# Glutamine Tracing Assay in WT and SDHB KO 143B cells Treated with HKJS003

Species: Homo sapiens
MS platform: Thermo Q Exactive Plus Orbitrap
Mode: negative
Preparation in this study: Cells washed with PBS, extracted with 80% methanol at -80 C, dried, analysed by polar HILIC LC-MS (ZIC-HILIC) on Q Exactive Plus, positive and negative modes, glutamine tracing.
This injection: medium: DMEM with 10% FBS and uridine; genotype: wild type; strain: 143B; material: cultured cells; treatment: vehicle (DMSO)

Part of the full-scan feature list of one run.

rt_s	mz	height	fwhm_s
857	229.084	1.7e5	29
857	230.105	1.7e5	42
857	246.100	1.0e5	12
857	231.089	8.1e4	10
857	145.040	7.9e4	7
857	282.111	7.5e4	48
857	131.043	7.2e4	7
857	238.074	6.9e4	7
857	211.134	6.8e4	12
857	257.080	6.5e4	13
857	235.084	6.3e4	12
857	99.027	6.2e4	7
857	156.066	6.1e4	16
857	196.910	6.1e4	6
857	254.105	5.8e4	19
857	270.100	5.4e4	10
857	250.085	5.2e4	7
858	122.987	7.8e4	42
858	84.989	7.4e4	52
859	227.068	1.0e5	12
859	139.061	5.9e4	10
859	125.071	5.8e4	7
859	238.085	5.5e4	14
861	146.046	1.3e5	41
861	94.040	9.8e4	54
861	106.036	8.3e4	64
861	219.007	7.9e4	215
861	183.102	5.4e4	6
862	72.992	6.9e4	19
862	118.932	5.4e4	6
864	117.020	3.0e5	6
864	182.047	1.2e5	69
864	188.094	1.1e5	84
864	164.057	9.5e4	29
864	106.044	8.6e4	7
864	124.014	8.5e4	13
864	215.057	8.5e4	27
864	119.043	7.8e4	42
864	172.105	7.2e4	48
864	134.054	6.9e4	23
